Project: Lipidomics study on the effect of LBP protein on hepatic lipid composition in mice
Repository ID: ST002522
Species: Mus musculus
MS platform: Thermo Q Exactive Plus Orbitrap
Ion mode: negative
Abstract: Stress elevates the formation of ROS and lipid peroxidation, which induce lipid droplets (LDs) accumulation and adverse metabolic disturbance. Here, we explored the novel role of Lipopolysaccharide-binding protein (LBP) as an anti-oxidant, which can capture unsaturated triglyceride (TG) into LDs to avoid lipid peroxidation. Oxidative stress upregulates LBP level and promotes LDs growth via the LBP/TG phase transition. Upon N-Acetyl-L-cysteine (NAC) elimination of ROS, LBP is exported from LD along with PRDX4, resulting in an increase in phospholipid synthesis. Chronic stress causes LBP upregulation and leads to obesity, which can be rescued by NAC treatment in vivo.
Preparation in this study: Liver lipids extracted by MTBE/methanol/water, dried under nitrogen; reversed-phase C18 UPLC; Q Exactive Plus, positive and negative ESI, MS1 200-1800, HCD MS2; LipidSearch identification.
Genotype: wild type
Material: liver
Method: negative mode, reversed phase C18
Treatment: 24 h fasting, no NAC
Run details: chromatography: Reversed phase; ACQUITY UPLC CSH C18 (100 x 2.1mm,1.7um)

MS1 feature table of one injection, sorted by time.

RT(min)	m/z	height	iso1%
16.40	1430.0091	3.5e5	71
16.40	1421.9495	8.9e4	-
16.43	978.8498	2.9e5	61
16.43	1167.8819	1.2e5	79
16.43	1191.8827	1.1e5	98
16.43	1180.8898	9.2e4	102
16.45	952.8339	1.1e5	68
16.47	727.5086	1.8e5	50
16.47	715.0037	1.0e5	22
16.50	902.8189	2.5e5	71
16.50	990.8507	2.1e5	-
16.50	1456.0230	2.1e5	79
16.50	1083.9057	2.0e5	-
16.50	1473.9783	1.3e5	-
16.52	928.8349	5.9e5	66
16.52	1109.9241	1.2e5	61
16.57	901.7512	2.2e5	56
16.59	927.7671	2.5e5	59
16.64	948.8598	8.6e4	45
16.66	1123.9371	4.6e5	70
16.69	1097.9217	8.0e5	78
16.69	1004.8661	3.4e5	72
16.69	916.8346	1.1e5	76
16.71	885.5503	1.7e6	54
16.71	694.6355	1.5e6	44
16.71	738.5080	1.5e6	46
16.71	878.5920	1.4e6	53
16.71	666.6050	1.3e6	47
16.71	857.6757	1.2e6	55
16.71	831.6607	1.2e6	50
16.71	714.5078	1.1e6	43
16.71	859.6903	9.6e5	49
16.71	788.5233	7.7e5	60
16.71	1447.9652	7.5e5	87
16.71	778.5612	7.0e5	-
16.71	740.5229	6.7e5	43
16.71	680.6205	6.2e5	43
16.71	942.8507	4.3e5	74
16.71	845.6761	4.3e5	-
16.71	800.5456	3.6e5	-
16.71	582.5109	3.6e5	-
16.71	690.6046	3.3e5	-
16.71	876.5763	2.9e5	-
16.71	794.5708	2.0e5	-
16.71	1185.7362	2.0e5	77
16.71	834.5245	1.4e5	54
16.71	341.2695	1.1e5	-
16.71	1421.9486	9.9e4	105
16.71	540.3307	9.4e4	-
16.71	736.4875	8.7e4	-
16.71	810.5296	8.7e4	-
16.73	974.8765	9.3e4	42
16.76	387.1145	1.0e5	21
16.78	980.8670	1.5e5	74
16.78	1475.9934	1.3e5	82
16.78	377.2728	1.2e5	-
16.78	316.9476	1.2e5	-
16.78	1473.9775	1.0e5	72
16.78	405.3009	1.0e5	26
16.81	904.8348	1.3e6	65
16.81	1111.9373	2.1e5	82
16.81	361.1632	9.5e4	-
16.90	929.7828	9.9e4	59
16.95	918.8506	5.7e5	67
16.95	1125.9529	4.3e5	67
16.95	1324.1562	1.6e5	93
16.97	944.8660	3.8e5	66
17.09	958.8819	1.3e6	66
17.09	922.8370	1.2e5	-
17.11	1486.1645	9.3e4	-
17.16	299.0986	1.5e5	-
17.16	242.1760	1.3e5	-
17.18	1322.1409	3.3e5	100
17.21	946.8820	2.6e5	63
17.21	294.1789	1.9e5	-
17.21	236.1051	1.5e5	-
17.23	248.9609	3.0e5	-
17.23	1392.2196	2.4e5	113
17.23	316.9477	1.9e5	-
17.23	361.1633	1.4e5	-
17.23	221.1544	9.1e4	-
17.28	265.1478	6.8e5	-
17.28	1469.9468	9.6e4	87
17.30	384.9352	9.0e4	-
17.30	333.1352	8.5e4	-
17.33	960.8978	4.7e5	67
17.42	1390.2034	3.8e5	96
17.64	1458.2674	1.2e5	96
17.73	1242.0825	9.9e4	-
17.87	1217.0802	1.3e5	78
17.87	1191.0656	9.3e4	66
18.06	1258.1246	3.6e5	88
18.25	1326.1869	2.5e5	101
18.27	212.8494	1.5e5	-
18.27	210.8484	1.2e5	-
18.27	1349.1887	8.4e4	91
18.41	492.1091	3.6e5	25
18.44	209.8493	1.0e5	-
18.60	299.9189	4.2e5	-
18.72	201.8016	4.5e5	-
18.72	496.1027	1.3e5	-
18.72	243.9529	1.2e5	-
18.72	495.1086	1.0e5	-
18.77	207.1386	1.2e5	-
18.96	241.7576	1.2e5	-
18.98	325.2171	9.1e4	-
19.00	344.8850	1.9e5	-
19.12	321.8139	1.8e5	-
19.12	258.8187	8.7e4	-
19.15	319.8169	1.8e5	-
19.24	553.8394	1.1e5	-
19.29	257.8189	1.2e6	-
19.29	255.8220	1.2e6	-
19.29	297.8690	8.0e5	8
19.29	259.8158	4.6e5	-
19.29	301.8629	2.8e5	-
19.29	261.8922	1.3e5	-
19.29	256.8217	9.6e4	-
19.29	359.8761	9.2e4	-
19.31	346.8819	1.8e5	-
19.31	263.8893	8.4e4	-
19.45	219.8450	4.0e5	-
19.45	221.8420	2.6e5	-
19.45	311.2016	1.4e5	-
19.45	266.1513	9.8e4	-
19.45	399.9272	9.4e4	-
20.29	208.0645	4.9e5	8
20.29	357.8786	1.8e5	16
20.29	212.9104	1.5e5	-
20.41	367.9064	5.5e5	16
20.41	294.9501	1.5e5	-
20.46	435.8939	2.3e5	18
20.46	204.9399	2.0e5	-
20.46	503.8814	1.9e5	18
20.46	202.9392	1.3e5	-
20.48	387.1145	1.5e5	-
20.48	201.9403	1.1e5	-
20.53	571.8693	9.9e4	25
20.55	1124.3761	8.8e4	32
20.55	578.8697	8.6e4	-
20.58	510.8814	8.4e4	-
20.62	639.8569	9.0e4	22
20.65	316.9477	8.6e5	6
20.65	248.9607	7.4e5	5
20.65	384.9353	6.9e5	8
20.65	724.8730	3.5e5	15
20.65	412.8521	9.4e4	36
20.69	452.9228	7.8e5	9
20.69	520.9101	7.6e5	9
20.69	588.8983	6.7e5	-
20.69	656.8858	4.5e5	14
20.69	792.8606	2.5e5	15
20.69	468.8965	1.3e5	-
20.69	808.8348	1.1e5	-
20.69	394.8906	1.1e5	-
20.72	604.8724	1.9e5	-
20.72	928.8365	1.1e5	-
20.74	860.8481	1.5e5	18
20.79	672.8597	1.5e5	-
20.81	536.8840	1.6e5	-
20.81	740.8472	1.4e5	-
20.91	249.9779	1.3e6	6
20.91	802.5611	1.1e6	47
20.91	235.9258	1.1e6	-
20.91	850.5610	8.6e5	55
20.91	826.5612	7.0e5	50
20.91	766.5397	4.3e5	47
20.91	762.5084	3.3e5	49
20.91	830.5924	3.2e5	51
20.91	854.5923	2.6e5	50
20.91	206.9722	2.2e5	-
20.91	790.5398	1.9e5	56
20.91	878.5919	1.4e5	60
20.91	738.5086	1.4e5	42
20.91	857.6755	1.4e5	53
20.91	742.5396	1.2e5	52
20.91	778.5614	1.2e5	37
20.91	831.6604	1.1e5	63
20.91	714.5087	1.1e5	-
20.91	859.6906	1.0e5	50
20.91	800.5455	9.8e4	-
20.93	695.6392	1.1e5	-
21.00	540.3307	1.6e5	-
21.00	885.5506	9.7e4	54
21.02	692.6203	3.3e5	44
21.02	694.6354	2.2e5	-
21.02	666.6050	1.9e5	43
21.02	680.6202	1.0e5	-
21.05	362.9408	1.1e5	18
21.66	215.0138	8.8e4	-
22.40	215.0139	8.5e4	-
